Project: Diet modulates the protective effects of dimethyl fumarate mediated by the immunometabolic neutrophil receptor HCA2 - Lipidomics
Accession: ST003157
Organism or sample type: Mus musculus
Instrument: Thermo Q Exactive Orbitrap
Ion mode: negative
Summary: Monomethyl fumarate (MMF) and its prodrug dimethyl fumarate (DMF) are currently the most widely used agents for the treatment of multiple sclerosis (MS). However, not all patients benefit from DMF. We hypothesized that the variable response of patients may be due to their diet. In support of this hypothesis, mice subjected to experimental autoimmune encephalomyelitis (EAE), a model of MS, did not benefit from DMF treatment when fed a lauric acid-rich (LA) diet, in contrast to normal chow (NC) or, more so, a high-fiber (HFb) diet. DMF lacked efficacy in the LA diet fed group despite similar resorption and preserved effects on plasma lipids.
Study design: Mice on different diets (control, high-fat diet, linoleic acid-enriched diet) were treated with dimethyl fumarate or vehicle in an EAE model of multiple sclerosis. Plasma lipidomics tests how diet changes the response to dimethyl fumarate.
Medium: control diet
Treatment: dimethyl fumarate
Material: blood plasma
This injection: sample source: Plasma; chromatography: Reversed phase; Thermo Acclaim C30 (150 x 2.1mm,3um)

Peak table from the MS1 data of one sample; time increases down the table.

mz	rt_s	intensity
541.464	966	5.2e4
1729.516	966	5.0e4
1516.526	966	4.6e4
1102.557	966	3.7e4
858.640	967	8.4e4
1180.798	967	4.8e4
1797.505	967	3.5e4
1053.764	969	9.4e4
920.677	971	1.9e5
668.622	971	5.7e4
876.614	972	2.4e5
944.601	972	1.4e5
1012.589	972	1.2e5
1080.576	972	9.6e4
730.578	972	9.2e4
1148.564	972	7.4e4
958.577	972	6.7e4
1216.549	972	4.8e4
992.663	972	4.0e4
1284.539	972	3.9e4
1240.550	972	3.6e4
978.652	974	2.8e5
886.702	974	2.2e5
856.693	974	1.2e5
770.609	974	1.1e5
1046.640	974	9.6e4
1090.854	974	8.7e4
1114.628	974	6.8e4
1104.575	974	6.5e4
956.653	974	6.0e4
924.617	974	4.9e4
988.666	974	4.4e4
1172.565	974	4.2e4
850.598	974	3.7e4
874.703	976	6.7e5
828.697	976	4.2e5
678.607	976	2.4e5
632.601	976	1.9e5
942.690	976	1.8e5
864.675	976	1.2e5
1056.744	976	1.2e5
924.675	976	1.2e5
824.582	976	1.0e5
894.664	976	9.2e4
695.597	976	8.1e4
668.579	976	6.6e4
1010.678	976	5.0e4
634.616	976	3.9e4
756.595	977	4.4e5
900.612	977	1.5e5
693.549	977	1.4e5
968.600	977	7.5e4
892.569	977	6.6e4
1036.588	977	5.7e4
1028.546	977	3.8e4
832.626	981	3.1e5
1510.941	981	7.0e4
922.695	982	3.0e5
872.696	982	1.5e5
990.681	982	6.7e4
698.875	982	4.2e4
811.674	982	4.0e4
852.614	982	3.6e4
1055.736	982	3.5e4
784.626	984	1.6e5
820.648	984	1.4e5
537.902	984	4.6e4
1350.509	984	3.8e4
1058.670	984	3.8e4
723.597	985	5.2e5
791.584	985	2.7e5
874.599	985	2.2e5
859.574	985	1.4e5
942.586	985	1.2e5
927.560	985	1.0e5
995.549	985	9.9e4
1063.537	985	7.6e4
1146.548	985	6.9e4
1131.524	985	6.5e4
848.667	985	6.5e4
1199.512	985	5.3e4
1267.499	985	4.3e4
1282.521	985	4.1e4
580.868	985	3.5e4
732.595	987	1.9e5
1018.746	987	1.4e5
1010.574	987	1.1e5
578.871	987	9.9e4
1078.561	987	8.4e4
682.639	987	7.0e4
972.740	987	6.8e4
1214.536	987	5.8e4
728.645	987	5.4e4
1086.733	987	5.1e4
724.648	987	4.7e4
800.583	987	4.1e4
834.642	989	3.9e5
678.643	989	6.1e4
1038.604	989	4.2e4
616.930	989	4.0e4
660.874	989	4.0e4
924.704	989	3.8e4
701.103	989	3.5e4
885.710	990	3.2e5
808.522	990	2.8e5
736.648	990	2.8e5
940.800	990	1.7e5
774.529	990	1.6e5
706.637	990	1.5e5
774.560	990	1.5e5
738.891	990	1.4e5
902.629	990	9.5e4
728.540	990	8.1e4
953.697	990	7.9e4
1163.754	990	7.8e4
781.510	990	7.6e4
874.867	990	7.0e4
769.649	990	6.0e4
970.617	990	5.8e4
466.940	990	5.6e4
1010.842	990	4.9e4
497.140	990	4.8e4
1219.855	990	4.7e4
766.863	990	4.3e4
390.375	990	4.1e4
1021.684	990	4.0e4
1122.771	990	3.8e4
741.867	990	3.5e4
826.680	993	4.3e5
872.679	993	4.1e5
826.597	993	3.3e5
962.573	993	1.5e5
894.585	993	1.5e5
1030.560	993	1.3e5
900.670	993	1.3e5
940.672	993	1.3e5
791.539	993	1.0e5
729.547	993	9.4e4
806.879	993	9.4e4
1098.547	993	8.3e4
928.839	993	7.9e4
874.689	993	7.0e4
1166.537	993	6.8e4
996.825	993	5.7e4
1234.521	993	5.5e4
1008.662	993	5.2e4
657.891	993	4.9e4
1302.510	993	4.9e4
429.152	993	4.8e4
1064.812	993	4.1e4
769.090	993	3.9e4
564.938	993	3.6e4
632.927	993	3.5e4
724.876	995	2.6e5
847.696	995	2.5e5
670.903	995	1.5e5
860.851	995	1.1e5
646.859	995	9.1e4
714.846	995	8.2e4
510.883	995	7.9e4
1032.742	995	7.4e4
782.835	995	7.1e4
605.890	995	6.4e4
1032.652	995	5.9e4
565.127	995	4.9e4
521.915	995	3.8e4
918.809	995	3.6e4
896.677	997	5.3e5
964.662	997	9.7e4
915.688	997	9.0e4
1100.639	997	5.1e4
633.115	997	4.0e4
688.603	999	3.9e5
782.609	999	3.0e5
830.595	999	1.3e5
780.586	999	9.0e4
1539.567	1002	2.9e5
914.782	1002	2.8e5
876.612	1002	2.4e5
1393.564	1002	1.9e5
1553.582	1002	1.6e5
862.657	1002	1.6e5
734.592	1002	1.4e5
944.598	1002	1.3e5
680.620	1002	1.2e5
962.688	1002	1.2e5
1008.741	1002	1.1e5
1352.592	1002	1.1e5
742.660	1002	1.1e5
882.707	1002	1.0e5
784.501	1002	1.0e5
782.504	1002	1.0e5
946.808	1002	9.9e4
1326.576	1002	9.8e4
1012.586	1002	8.0e4
1463.551	1002	7.7e4
1530.542	1002	6.8e4
1489.573	1002	6.3e4
1206.591	1002	6.0e4
1403.590	1004	6.4e5
1946.329	1004	6.1e5
849.664	1004	5.4e5
873.709	1004	5.2e5
2014.314	1004	5.0e5
941.697	1004	4.5e5
985.639	1004	4.2e5
2082.303	1004	4.0e5
1077.671	1004	3.9e5
1009.683	1004	3.8e5
710.632	1004	3.7e5
2150.288	1004	3.6e5
1213.646	1004	3.5e5
876.680	1004	3.4e5
1121.613	1004	3.2e5
1349.620	1004	3.2e5
1281.632	1004	3.0e5
1189.601	1004	3.0e5
1080.642	1004	2.8e5
745.613	1004	2.7e5
1012.657	1004	2.6e5
1148.628	1004	2.4e5
944.670	1004	2.3e5
1257.588	1004	2.2e5
2218.278	1004	2.2e5
903.721	1004	1.8e5
1608.558	1004	1.5e5
1022.760	1004	1.3e5
2286.263	1004	1.2e5
1125.624	1004	1.2e5
2005.286	1004	1.1e5
2141.260	1004	1.1e5
914.687	1004	1.1e5
1936.301	1004	1.1e5
1107.870	1004	1.0e5
1039.693	1004	1.0e5
2354.247	1004	1.0e5
1960.338	1004	1.0e5
1868.318	1004	1.0e5
2098.311	1004	9.8e4
1107.680	1004	9.5e4
867.658	1004	8.8e4
1175.669	1004	8.5e4
2032.312	1004	8.0e4
2167.283	1004	8.0e4
1397.570	1004	8.0e4
1825.378	1004	7.9e4
1329.585	1004	7.8e4
800.615	1004	7.3e4
1407.578	1004	7.0e4
971.706	1004	6.7e4
1175.858	1004	6.5e4
1311.640	1004	6.4e4
1466.559	1004	5.9e4
2422.225	1004	5.8e4
1379.815	1004	4.8e4
832.607	1004	4.5e4
917.651	1007	4.1e5
1053.626	1007	3.9e5
1145.659	1007	3.5e5
1189.766	1007	2.1e5
1485.595	1007	2.0e5
888.671	1007	1.8e5
1216.616	1007	1.6e5
859.762	1007	1.6e5
1195.780	1007	1.6e5
293.176	1007	1.5e5
1284.601	1007	1.5e5
989.649	1007	1.2e5
1010.828	1007	1.1e5
2164.301	1007	1.1e5
2029.335	1007	1.1e5
1801.330	1007	1.1e5
1420.577	1007	1.0e5
2096.316	1007	9.7e4
1057.635	1007	9.6e4
2072.268	1007	9.5e4
2232.292	1007	9.0e4
2278.234	1007	8.4e4
1193.612	1007	8.1e4
1339.588	1007	7.7e4
2100.303	1007	6.8e4
2007.296	1007	6.8e4
708.652	1007	6.4e4
2369.268	1007	5.5e4
2276.230	1007	5.2e4
1079.627	1007	5.1e4
1230.633	1007	5.0e4
509.496	1007	4.4e4
495.479	1007	3.5e4
1471.579	1010	4.6e5
1417.608	1010	2.4e5
1325.575	1010	2.2e5
682.637	1010	1.8e5
1461.549	1010	1.4e5
771.641	1010	1.4e5
1488.565	1010	9.8e4
1243.654	1010	8.7e4
1554.584	1010	8.6e4
1597.523	1010	8.5e4
1531.537	1010	8.0e4
2210.249	1010	7.0e4
1475.567	1010	6.2e4
409.312	1010	4.8e4
1515.600	1010	4.4e4
1607.555	1012	1.8e5
778.578	1012	1.3e5
996.744	1012	1.1e5
1621.570	1012	1.0e5
1529.535	1012	1.0e5
2011.312	1012	1.0e5
1395.560	1012	9.2e4
1556.555	1012	7.0e4
1271.603	1012	6.1e4
664.626	1012	5.5e4
1035.763	1012	5.0e4
1410.555	1012	4.4e4
1380.632	1012	3.8e4
900.717	1014	4.7e5
1104.868	1014	2.3e5
870.705	1014	2.1e5
1060.652	1014	1.5e5
1671.378	1014	1.3e5
1807.356	1014	1.1e5
1739.370	1014	1.1e5
972.590	1014	1.0e5
1675.545	1014	9.1e4
938.630	1014	8.9e4
1943.325	1014	8.4e4
914.648	1014	8.0e4
1689.557	1014	7.2e4
1743.532	1014	6.1e4
1502.585	1014	5.7e4
857.779	1014	5.0e4
1034.758	1014	4.5e4
1264.613	1014	4.2e4
784.624	1016	6.1e5
992.666	1016	4.8e5
852.613	1016	1.4e5
970.668	1016	1.1e5
1128.640	1016	9.8e4
687.538	1016	8.7e4
1599.527	1016	7.6e4
974.589	1016	7.4e4
1196.630	1016	7.0e4
888.716	1016	6.2e4
988.588	1016	6.2e4
1543.552	1016	5.6e4
940.624	1016	4.9e4
1171.783	1018	1.7e5
984.745	1018	9.4e4
1029.764	1018	8.2e4
1142.655	1018	4.4e4
804.578	1018	3.9e4
921.605	1018	3.7e4
692.622	1019	6.9e5
694.638	1019	6.0e5
646.617	1019	4.1e5
648.632	1019	3.9e5
709.613	1019	1.9e5
682.594	1019	1.7e5
684.613	1019	1.6e5
1006.678	1019	1.1e5
699.538	1019	6.8e4
1074.667	1019	6.6e4
686.607	1019	5.3e4
806.604	1019	4.3e4
1447.618	1019	4.0e4
938.691	1021	4.0e5
1010.764	1021	5.8e4
976.740	1022	6.5e4
1147.785	1024	1.3e5
780.596	1025	1.7e5
998.764	1025	1.1e5
1066.753	1025	5.1e4
738.666	1025	4.8e4
692.659	1025	4.0e4
668.624	1028	4.5e5
622.618	1028	3.1e5
685.615	1028	1.4e5
658.595	1028	1.4e5
1002.757	1028	4.3e4
706.640	1030	2.3e5
660.634	1030	1.4e5
810.642	1030	8.9e4
696.611	1030	7.9e4
723.630	1030	7.5e4
844.647	1032	5.2e4
772.626	1032	3.8e4
1057.802	1032	3.7e4
836.659	1032	3.6e4
857.681	1033	8.6e4
952.743	1033	4.3e4
745.548	1035	4.3e4
914.690	1037	4.5e5
1186.640	1037	4.1e4
1052.733	1038	1.9e5
555.480	1038	1.5e5
982.678	1038	1.0e5
1120.720	1038	1.0e5
858.711	1038	9.7e4
